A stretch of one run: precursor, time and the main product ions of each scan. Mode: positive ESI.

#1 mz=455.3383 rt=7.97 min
m/z | Abund
95.085 | 17
123.047 | 13
136.937 | 15
146.986 | 12
162.945 | 17
163.019 | 13
176.992 | 17
188.921 | 11
237.114 | 11
238.081 | 11
241.983 | 11
294.931 | 12
295.208 | 10
306.855 | 13
310.912 | 18
313.208 | 10
321.209 | 12
322.881 | 10
323.223 | 12
328.295 | 13
331.211 | 10
337.207 | 10
339.230 | 25
354.884 | 15
357.227 | 11
358.240 | 12
364.406 | 10
371.207 | 10
372.858 | 13
374.859 | 14
377.074 | 17
387.365 | 12
411.260 | 11
416.816 | 15
436.153 | 10
455.340 | 100

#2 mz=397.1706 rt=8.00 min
m/z | Abund
91.051 | 6
133.100 | 17
145.107 | 8
147.060 | 7
147.118 | 100
148.121 | 9
160.899 | 7
161.135 | 13
162.138 | 6
189.164 | 23
190.164 | 7
191.177 | 6
262.057 | 8
280.075 | 9
284.703 | 6
308.198 | 6
313.215 | 7
321.207 | 15
329.240 | 7
337.200 | 6
338.132 | 6
339.232 | 8
343.194 | 6
347.138 | 6
356.146 | 16
356.220 | 7
356.651 | 8
357.148 | 6
359.827 | 7
365.151 | 35
365.314 | 8
367.653 | 6
374.148 | 8
374.667 | 9
382.434 | 8

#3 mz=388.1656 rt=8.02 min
m/z | Abund
105.072 | 11
109.103 | 9
117.070 | 10
132.100 | 16
133.100 | 12
142.979 | 9
147.118 | 100
148.120 | 10
149.023 | 11
157.037 | 11
161.134 | 29
162.138 | 10
189.168 | 11
190.165 | 9
227.043 | 9
247.238 | 10
257.239 | 9
280.065 | 10
285.177 | 9
304.954 | 9
312.919 | 12
313.207 | 10
323.259 | 13
325.208 | 12
326.210 | 13
338.121 | 15
345.211 | 18
346.183 | 9
356.216 | 11
363.222 | 15
365.149 | 10
367.887 | 10
374.150 | 11
374.177 | 10
374.670 | 13
376.128 | 9

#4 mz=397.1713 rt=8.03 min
m/z | Abund
105.072 | 9
131.091 | 10
132.093 | 10
147.118 | 100
148.121 | 15
161.132 | 11
189.166 | 16
192.964 | 11
209.079 | 8
243.069 | 10
264.264 | 9
295.200 | 11
296.067 | 9
305.225 | 9
307.263 | 9
321.215 | 19
325.212 | 8
331.218 | 22
338.133 | 9
339.225 | 43
339.275 | 9
339.299 | 8
340.223 | 14
347.139 | 11
356.092 | 9
356.145 | 9
357.232 | 9
364.839 | 9
365.148 | 17
365.744 | 9
371.959 | 12
374.154 | 11
374.654 | 10

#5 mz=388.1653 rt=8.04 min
m/z | Abund
105.070 | 19
147.115 | 100
148.123 | 50
161.134 | 30
162.138 | 26
189.162 | 21
214.124 | 29
245.000 | 20
247.054 | 25
247.166 | 28
252.910 | 23
271.072 | 31
273.140 | 19
273.229 | 26
274.929 | 28
281.218 | 18
303.125 | 21
305.163 | 35
313.211 | 26
331.222 | 38
337.211 | 27
338.209 | 18
339.220 | 22
345.211 | 39
346.213 | 23
358.289 | 26
361.214 | 25
363.070 | 22
363.225 | 24
365.651 | 26
368.670 | 24
371.232 | 18
372.247 | 24

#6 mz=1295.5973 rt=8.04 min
m/z | Abund
366.156 | 5
610.771 | 10
649.073 | 6
653.680 | 5
655.116 | 5
655.345 | 7
657.257 | 11
657.369 | 8
659.294 | 100
659.529 | 7
659.984 | 9
660.304 | 25
660.542 | 6
660.680 | 7
661.295 | 12
662.318 | 13
662.968 | 6
675.251 | 7
677.290 | 6
700.298 | 6
757.560 | 8
760.598 | 10
783.708 | 7
794.588 | 9
808.601 | 5
838.660 | 6
869.573 | 6
925.632 | 9
978.935 | 7
982.980 | 6
1018.157 | 11
1083.260 | 5
1104.494 | 6
1187.298 | 6
1194.468 | 6
1292.354 | 8

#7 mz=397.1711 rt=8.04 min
m/z | Abund
105.028 | 20
119.088 | 19
147.117 | 100
163.019 | 19
172.949 | 18
177.164 | 20
180.965 | 17
181.050 | 18
184.077 | 20
189.160 | 49
198.971 | 22
259.141 | 17
265.277 | 17
272.154 | 23
285.194 | 18
286.311 | 28
286.947 | 18
295.195 | 21
296.304 | 18
313.212 | 22
314.209 | 30
321.212 | 58
326.225 | 17
331.224 | 28
331.277 | 18
331.722 | 18
337.229 | 18
339.230 | 61
340.244 | 25
347.228 | 19
356.152 | 18
356.239 | 25
357.228 | 18
365.151 | 21
371.247 | 31
374.170 | 24

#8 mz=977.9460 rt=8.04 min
m/z | Abund
186.082 | 9
199.125 | 13
295.119 | 10
337.110 | 13
337.271 | 12
338.308 | 12
339.225 | 10
339.248 | 11
339.293 | 29
339.337 | 13
340.159 | 13
340.298 | 10
343.120 | 14
345.114 | 13
345.172 | 10
366.137 | 9
379.920 | 10
590.844 | 9
652.856 | 12
659.197 | 9
659.292 | 100
660.298 | 38
660.409 | 11
661.079 | 10
661.295 | 40
664.014 | 11
678.306 | 15
700.324 | 9
728.291 | 10
756.717 | 12
771.322 | 10
809.637 | 10
846.546 | 10
865.639 | 10
873.674 | 11
909.284 | 11

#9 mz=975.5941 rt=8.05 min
m/z | Abund
193.124 | 9
227.965 | 7
335.258 | 7
336.192 | 6
337.110 | 14
337.160 | 6
337.193 | 10
337.236 | 9
337.282 | 12
339.147 | 7
339.235 | 9
339.287 | 25
368.215 | 8
418.972 | 8
504.366 | 7
553.273 | 7
565.133 | 9
569.237 | 7
633.650 | 7
659.293 | 100
660.294 | 31
660.506 | 7
661.286 | 6
670.358 | 7
677.319 | 11
768.550 | 9
768.594 | 7
776.637 | 7
778.063 | 7
787.842 | 8
794.618 | 8
833.670 | 7
851.620 | 7
852.904 | 8
863.100 | 6
873.691 | 8

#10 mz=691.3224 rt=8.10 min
m/z | Abund
184.076 | 100
184.111 | 12
185.077 | 20
186.074 | 10
194.937 | 16
240.964 | 15
255.120 | 12
282.909 | 11
288.926 | 15
321.219 | 12
325.190 | 12
338.217 | 10
339.304 | 9
390.812 | 8
419.205 | 10
425.343 | 11
438.821 | 13
448.142 | 12
452.771 | 9
469.209 | 9
480.834 | 8
482.375 | 13
489.394 | 8
508.788 | 11
544.758 | 12
549.455 | 11
549.490 | 9
551.360 | 12
551.514 | 8
571.471 | 14
590.704 | 11
602.790 | 11
625.511 | 8
659.296 | 12
683.494 | 9
691.321 | 25

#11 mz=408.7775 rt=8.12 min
m/z | Abund
104.114 | 23
122.040 | 27
125.001 | 25
158.966 | 21
181.088 | 18
184.075 | 100
218.924 | 20
224.170 | 24
264.268 | 19
265.164 | 19
266.280 | 19
276.056 | 19
284.183 | 22
291.157 | 18
313.219 | 20
319.196 | 20
329.226 | 19
331.202 | 32
331.223 | 20
333.243 | 18
334.050 | 29
336.232 | 19
339.224 | 33
340.235 | 26
343.193 | 34
343.235 | 24
345.214 | 24
358.221 | 22
360.175 | 21
363.233 | 22
365.193 | 18
371.265 | 23
380.211 | 19
388.881 | 32
405.216 | 26
406.728 | 21

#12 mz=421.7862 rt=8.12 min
m/z | Abund
82.012 | 18
161.964 | 21
171.007 | 24
209.087 | 24
240.044 | 19
260.168 | 25
261.119 | 27
278.907 | 20
279.166 | 24
280.914 | 19
293.276 | 20
295.193 | 25
315.106 | 24
319.075 | 20
321.213 | 40
322.213 | 28
330.889 | 18
332.215 | 22
337.206 | 20
337.238 | 23
338.146 | 24
338.905 | 21
339.224 | 100
340.228 | 24
341.228 | 24
360.855 | 19
361.218 | 21
366.152 | 24
372.247 | 18
374.663 | 24
376.139 | 20
393.291 | 21
395.164 | 22
399.305 | 26
401.288 | 20
415.829 | 28

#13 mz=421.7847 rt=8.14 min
m/z | Abund
139.150 | 20
169.030 | 20
181.029 | 18
196.232 | 18
220.929 | 35
222.021 | 20
222.092 | 18
222.909 | 17
240.028 | 16
240.919 | 25
298.872 | 15
309.913 | 21
313.208 | 70
314.209 | 28
318.041 | 19
321.221 | 29
322.214 | 19
322.901 | 18
323.244 | 18
331.214 | 100
332.226 | 17
332.887 | 20
337.203 | 22
339.222 | 46
340.230 | 16
341.236 | 19
342.855 | 18
345.210 | 15
346.235 | 16
359.276 | 18
364.239 | 17
371.158 | 15
376.831 | 16
400.276 | 16
403.711 | 22
416.325 | 21

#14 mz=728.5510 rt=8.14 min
m/z | Abund
119.083 | 18
127.147 | 21
135.139 | 23
146.978 | 18
155.011 | 19
163.148 | 21
184.072 | 49
199.133 | 23
289.288 | 18
292.309 | 22
307.295 | 32
309.307 | 17
337.275 | 100
338.289 | 30
385.218 | 17
393.287 | 18
394.381 | 17
460.755 | 17
523.295 | 19
523.485 | 19
552.856 | 19
553.263 | 47
563.535 | 21
573.447 | 19
587.543 | 20
588.561 | 22
589.556 | 37
590.558 | 35
599.776 | 17
603.550 | 17
626.880 | 18
667.501 | 17
669.460 | 41
670.492 | 21
683.503 | 18
726.545 | 20

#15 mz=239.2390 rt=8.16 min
m/z | Abund
97.992 | 100
119.014 | 58
123.118 | 46
134.949 | 39
152.959 | 52
153.950 | 40
154.969 | 16
155.133 | 14
160.942 | 34
170.964 | 50
179.045 | 31
181.026 | 33
183.914 | 29
222.930 | 44
224.138 | 37
225.128 | 14
231.116 | 22
235.142 | 34

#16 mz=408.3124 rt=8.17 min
m/z | Abund
99.004 | 27
111.007 | 30
129.990 | 30
136.070 | 31
137.077 | 43
138.924 | 36
150.088 | 31
178.123 | 37
182.994 | 30
184.075 | 70
205.052 | 30
206.148 | 36
209.110 | 34
211.060 | 33
250.184 | 100
264.276 | 36
277.201 | 31
280.214 | 36
295.198 | 28
297.231 | 58
301.219 | 39
315.244 | 36
319.205 | 46
321.211 | 29
331.231 | 31
333.246 | 56
334.247 | 28
337.212 | 30
339.224 | 33
341.213 | 34
343.206 | 41
349.215 | 42
356.238 | 48
365.159 | 31
369.193 | 34
398.891 | 36

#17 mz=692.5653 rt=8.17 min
m/z | Abund
184.075 | 100
184.104 | 6
185.081 | 15
211.086 | 5
255.120 | 5
295.201 | 5
301.219 | 7
303.150 | 4
331.218 | 6
338.206 | 4
339.140 | 5
343.213 | 4
353.172 | 5
353.270 | 4
365.301 | 6
372.223 | 4
385.855 | 4
391.150 | 4
392.774 | 5
408.709 | 4
413.297 | 5
413.944 | 4
414.305 | 5
419.258 | 4
420.710 | 5
429.194 | 4
433.803 | 5
434.334 | 7
513.142 | 4
522.831 | 5
551.486 | 4
570.297 | 4
592.441 | 4
647.411 | 6
690.573 | 4
692.569 | 13

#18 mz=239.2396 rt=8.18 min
m/z | Abund
97.991 | 37
109.105 | 61
114.982 | 31
115.963 | 9
134.014 | 54
134.945 | 71
138.957 | 47
148.963 | 45
152.949 | 100
170.965 | 53
182.989 | 29
183.089 | 39

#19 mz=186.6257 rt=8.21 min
m/z | Abund
49.039 | 4
97.989 | 25
105.941 | 33
112.927 | 39
143.997 | 21
149.120 | 100
156.069 | 28
168.032 | 24
171.106 | 21

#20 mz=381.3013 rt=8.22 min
m/z | Abund
112.030 | 25
131.006 | 46
132.001 | 9
154.949 | 26
174.946 | 33
177.090 | 38
184.073 | 24
192.975 | 28
199.027 | 42
218.895 | 32
223.048 | 41
225.824 | 33
240.025 | 8
240.072 | 19
250.072 | 25
251.175 | 25
263.268 | 35
263.876 | 9
269.949 | 42
278.870 | 31
279.911 | 33
295.197 | 100
313.208 | 37
315.249 | 49
319.203 | 27
324.227 | 75
330.918 | 26
331.220 | 58
341.236 | 50
343.242 | 24
349.223 | 19
359.254 | 32
360.259 | 30
361.259 | 25
363.248 | 35

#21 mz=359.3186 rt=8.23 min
m/z | Abund
91.051 | 13
95.087 | 39
97.100 | 26
103.079 | 16
109.102 | 100
110.105 | 56
111.120 | 25
123.117 | 57
123.155 | 10
125.099 | 24
127.151 | 11
135.120 | 29
137.131 | 48
175.028 | 29
187.175 | 20
199.178 | 35
219.207 | 32
257.095 | 10
287.170 | 22
292.939 | 20
316.999 | 32
332.796 | 12
338.909 | 25
340.365 | 30
343.268 | 17
344.224 | 7

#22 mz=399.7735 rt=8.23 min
m/z | Abund
112.029 | 100
113.131 | 22
114.021 | 19
131.009 | 16
184.073 | 16
213.909 | 17
222.152 | 17
223.055 | 28
237.117 | 16
241.223 | 15
245.160 | 75
246.160 | 21
247.166 | 20
262.920 | 15
270.142 | 18
277.184 | 15
284.139 | 18
296.893 | 20
302.218 | 15
311.147 | 15
312.879 | 18
313.199 | 47
321.213 | 23
323.234 | 17
325.158 | 18
339.219 | 31
340.234 | 18
340.861 | 20
341.232 | 34
351.182 | 18
356.249 | 18
357.230 | 18
363.244 | 25
378.292 | 27
378.790 | 27
397.303 | 18

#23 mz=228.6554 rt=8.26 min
m/z | Abund
95.091 | 42
98.975 | 36
99.937 | 45
105.952 | 21
109.107 | 36
127.113 | 11
131.003 | 100
132.011 | 42
134.988 | 38
137.015 | 38
149.015 | 69
156.049 | 32
157.097 | 36
162.935 | 35
167.025 | 29
174.060 | 29
212.920 | 27

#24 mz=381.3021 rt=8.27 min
m/z | Abund
104.114 | 25
109.101 | 19
112.028 | 67
114.028 | 29
121.033 | 24
123.040 | 21
131.005 | 100
134.993 | 18
149.016 | 19
150.012 | 22
224.054 | 27
226.962 | 16
233.877 | 23
265.151 | 17
266.904 | 19
269.214 | 17
270.316 | 23
274.227 | 17
279.226 | 27
286.196 | 21
291.112 | 22
313.215 | 34
321.215 | 18
323.228 | 53
324.236 | 34
331.217 | 37
339.215 | 19
341.232 | 34
342.236 | 41
342.277 | 17
343.246 | 37
344.231 | 19
357.240 | 21
359.248 | 82
360.259 | 34
377.268 | 19

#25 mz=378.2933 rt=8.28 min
m/z | Abund
95.089 | 9
103.024 | 5
111.119 | 7
112.029 | 100
114.026 | 10
121.033 | 7
149.015 | 9
175.961 | 5
193.080 | 5
205.049 | 6
221.141 | 6
223.050 | 25
225.053 | 5
237.120 | 5
240.930 | 6
245.160 | 60
245.277 | 5
246.170 | 4
249.264 | 5
266.173 | 5
267.268 | 12
277.208 | 5
279.193 | 5
289.251 | 5
291.201 | 5
295.082 | 5
323.231 | 6
339.224 | 7
340.240 | 5
340.288 | 5
341.241 | 13
341.312 | 7
342.247 | 12
359.256 | 11
376.321 | 5
378.291 | 8

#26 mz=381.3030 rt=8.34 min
m/z | Abund
112.027 | 39
114.021 | 31
130.999 | 42
132.006 | 30
134.993 | 29
149.011 | 50
195.068 | 18
221.124 | 23
223.052 | 38
227.046 | 24
233.074 | 21
252.169 | 17
253.093 | 14
282.180 | 21
323.231 | 32
324.228 | 68
325.230 | 28
327.210 | 30
327.243 | 22
333.250 | 21
335.926 | 23
341.237 | 100
341.372 | 27
341.397 | 18
342.244 | 32
343.242 | 23
345.206 | 21
345.245 | 22
345.273 | 24
357.223 | 17
359.249 | 37
360.252 | 61
361.257 | 24
363.238 | 15
378.250 | 20
381.301 | 30

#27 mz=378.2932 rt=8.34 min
m/z | Abund
95.086 | 6
109.103 | 5
112.029 | 50
113.033 | 6
121.031 | 5
131.003 | 17
137.140 | 9
149.013 | 12
151.148 | 4
194.110 | 5
199.139 | 5
199.170 | 5
201.189 | 4
217.150 | 5
217.760 | 6
223.053 | 35
224.054 | 4
226.154 | 8
236.155 | 5
245.161 | 100
245.723 | 7
246.166 | 12
247.149 | 5
254.168 | 9
267.266 | 19
285.287 | 5
323.228 | 36
324.234 | 11
341.240 | 49
341.309 | 31
341.423 | 4
342.241 | 13
342.313 | 8
359.251 | 20
360.255 | 6
378.292 | 23

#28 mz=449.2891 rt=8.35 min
m/z | Abund
90.983 | 7
109.105 | 30
133.060 | 24
150.134 | 21
165.089 | 18
235.160 | 17
248.175 | 20
273.061 | 15
321.211 | 17
323.232 | 44
326.271 | 20
327.221 | 13
329.241 | 28
331.160 | 19
339.238 | 22
341.247 | 28
341.824 | 7
345.221 | 13
359.239 | 18
370.732 | 6
371.269 | 32
378.776 | 8
381.304 | 100
382.304 | 28
382.698 | 6
383.302 | 19
383.988 | 6

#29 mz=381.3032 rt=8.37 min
m/z | Abund
109.102 | 28
112.030 | 97
123.119 | 29
131.003 | 100
134.995 | 25
150.017 | 22
167.021 | 24
174.047 | 29
188.927 | 29
191.020 | 26
197.086 | 29
218.153 | 23
223.050 | 41
224.057 | 18
225.053 | 27
227.043 | 20
278.917 | 20
305.243 | 24
321.244 | 20
323.238 | 66
324.230 | 64
325.230 | 25
326.221 | 18
336.225 | 29
341.240 | 53
342.242 | 95
342.361 | 19
343.239 | 24
345.238 | 30
359.249 | 37
360.255 | 22
360.934 | 18
361.245 | 27
362.251 | 21
363.229 | 21
377.263 | 23

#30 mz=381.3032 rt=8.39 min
m/z | Abund
98.109 | 18
103.024 | 24
104.985 | 19
109.105 | 19
112.029 | 55
113.029 | 19
121.033 | 26
127.030 | 21
131.004 | 85
132.011 | 21
134.998 | 28
149.011 | 36
173.040 | 19
210.110 | 19
223.061 | 25
224.055 | 20
228.046 | 19
243.128 | 19
254.149 | 18
273.068 | 19
282.274 | 20
297.284 | 18
323.223 | 100
324.233 | 24
325.230 | 21
327.220 | 25
337.200 | 24
341.234 | 63
341.331 | 23
342.238 | 99
343.247 | 50
343.275 | 23
349.230 | 20
359.250 | 44
360.254 | 57
364.398 | 19

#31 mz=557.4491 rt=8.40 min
m/z | Abund
223.057 | 1
245.161 | 1
359.253 | 2
378.293 | 100
378.794 | 45
378.933 | 1
379.295 | 16
379.798 | 3
380.292 | 2
381.293 | 1
382.294 | 1
387.303 | 1
398.799 | 2
415.274 | 2

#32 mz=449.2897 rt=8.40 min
m/z | Abund
90.977 | 22
137.016 | 21
191.223 | 10
211.190 | 27
228.945 | 25
242.923 | 13
244.922 | 24
246.126 | 38
264.264 | 21
301.002 | 22
313.268 | 21
323.230 | 27
329.247 | 62
329.731 | 4
331.258 | 27
333.148 | 21
334.177 | 29
336.889 | 22
339.216 | 25
344.201 | 19
345.243 | 22
346.248 | 37
354.880 | 19
359.251 | 15
362.854 | 27
363.236 | 27
369.247 | 25
369.335 | 31
379.195 | 22
381.302 | 100
382.304 | 25
382.438 | 10
383.314 | 20
384.468 | 8
432.205 | 28
439.259 | 14

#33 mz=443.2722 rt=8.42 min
m/z | Abund
106.958 | 7
107.013 | 11
116.054 | 7
123.044 | 14
125.017 | 6
137.014 | 8
163.021 | 8
177.009 | 15
191.931 | 6
209.087 | 9
235.130 | 8
240.917 | 8
257.066 | 9
279.109 | 7
280.131 | 7
303.219 | 9
309.213 | 7
315.183 | 7
323.228 | 11
324.232 | 15
325.245 | 8
326.282 | 6
339.224 | 15
341.239 | 100
342.243 | 17
359.253 | 24
359.295 | 6
360.251 | 13
361.206 | 6
361.264 | 8
362.198 | 6
377.257 | 8
391.284 | 6
397.270 | 8
398.196 | 7
422.291 | 7

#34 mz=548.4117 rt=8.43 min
m/z | Abund
142.028 | 22
165.095 | 25
173.027 | 20
190.080 | 21
195.140 | 20
236.927 | 20
240.035 | 18
248.147 | 25
248.250 | 18
248.906 | 18
255.089 | 18
263.094 | 20
269.152 | 23
279.262 | 20
323.151 | 21
337.209 | 26
359.250 | 20
362.255 | 46
371.269 | 18
371.757 | 20
372.301 | 21
372.774 | 17
376.399 | 100
377.397 | 39
378.405 | 18
378.680 | 25
380.271 | 19
394.407 | 79
417.292 | 18
461.156 | 19
474.381 | 22
475.207 | 20
530.395 | 28
531.398 | 19
546.487 | 21
548.420 | 45

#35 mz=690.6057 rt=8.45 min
m/z | Abund
104.106 | 8
135.005 | 8
144.927 | 7
169.071 | 7
184.074 | 100
185.078 | 8
216.923 | 9
226.953 | 8
239.138 | 10
332.295 | 31
333.296 | 9
334.279 | 9
369.251 | 6
381.256 | 8
381.302 | 65
381.349 | 7
382.303 | 18
383.307 | 9
425.167 | 8
455.328 | 7
478.332 | 6
486.875 | 9
490.866 | 9
495.826 | 7
510.792 | 7
514.121 | 8
525.323 | 9
545.241 | 6
550.513 | 7
551.482 | 10
556.883 | 9
619.151 | 9
624.764 | 8
630.418 | 6
670.095 | 6
688.451 | 10

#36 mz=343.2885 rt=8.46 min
m/z | Abund
102.089 | 22
125.097 | 25
167.996 | 20
183.102 | 18
184.075 | 100
186.025 | 32
203.184 | 19
205.959 | 25
211.170 | 19
238.895 | 24
240.235 | 23
253.014 | 11
254.936 | 23
256.260 | 43
264.267 | 43
264.924 | 16
265.279 | 23
265.705 | 12
272.913 | 15
280.951 | 17
296.129 | 25
296.300 | 15
301.188 | 13
326.922 | 18
330.129 | 18
340.233 | 13
341.302 | 21

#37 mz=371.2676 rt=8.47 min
m/z | Abund
104.126 | 30
114.094 | 39
138.934 | 33
146.981 | 31
162.949 | 27
180.852 | 28
180.960 | 57
197.052 | 27
222.025 | 31
240.026 | 24
241.038 | 34
244.144 | 45
253.147 | 24
256.932 | 27
258.042 | 30
264.270 | 59
265.251 | 31
294.942 | 27
298.930 | 33
309.279 | 27
310.319 | 26
318.205 | 30
320.880 | 25
330.238 | 26
337.218 | 31
349.271 | 31
350.742 | 35
351.226 | 28
362.259 | 62
362.388 | 31
362.768 | 83
363.263 | 33
368.437 | 34
369.300 | 32
369.430 | 26
371.271 | 100

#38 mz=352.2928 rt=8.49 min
m/z | Abund
97.104 | 5
102.947 | 3
104.104 | 4
119.088 | 4
122.106 | 3
125.001 | 4
131.091 | 3
143.015 | 3
151.114 | 3
155.128 | 2
166.059 | 6
184.075 | 100
184.154 | 3
185.077 | 3
186.071 | 3
186.123 | 3
208.207 | 4
222.912 | 3
224.173 | 3
225.107 | 3
239.052 | 3
256.263 | 6
257.269 | 5
263.843 | 2
264.270 | 64
264.306 | 4
264.811 | 2
265.275 | 25
266.293 | 3
267.270 | 3
277.098 | 5
286.917 | 4
295.284 | 3
307.144 | 2
349.238 | 3
350.192 | 3

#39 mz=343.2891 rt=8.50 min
m/z | Abund
105.034 | 15
109.099 | 3
124.999 | 11
140.959 | 9
141.055 | 9
149.129 | 7
166.067 | 4
170.937 | 17
184.075 | 100
185.082 | 30
212.091 | 16
230.928 | 7
250.126 | 10
256.272 | 23
257.274 | 10
262.316 | 6
264.268 | 30
265.272 | 19
266.275 | 23
278.996 | 9
281.889 | 11
284.324 | 7
293.143 | 14
294.880 | 12
324.233 | 12
331.215 | 11
341.166 | 10

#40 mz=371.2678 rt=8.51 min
m/z | Abund
104.106 | 36
110.063 | 31
121.107 | 49
180.954 | 37
182.954 | 29
208.935 | 37
222.023 | 45
240.032 | 29
244.144 | 34
248.149 | 33
255.095 | 31
258.039 | 34
260.145 | 33
262.159 | 38
264.272 | 100
265.274 | 28
266.147 | 33
270.162 | 44
283.258 | 37
285.883 | 33
294.221 | 25
312.237 | 30
325.104 | 34
327.243 | 37
342.737 | 41
343.202 | 25
350.753 | 29
353.221 | 24
354.896 | 30
362.198 | 25
362.258 | 63
362.289 | 85
362.758 | 37
364.752 | 43
369.422 | 66
371.267 | 78

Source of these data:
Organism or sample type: Homo sapiens
MS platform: maXis
Preparation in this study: Sputum extracted sequentially with ethyl acetate then methanol, dried, redissolved in methanol. Bruker maXis qTOF, water/acetonitrile gradient with 0.1% formic acid, positive mode data-dependent MS/MS.
This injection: material: sputum; clinical group: cystic fibrosis; method: maXis qTOF, positive mode; extract: ethyl acetate then methanol
Dataset: 4y longitudinal
Repository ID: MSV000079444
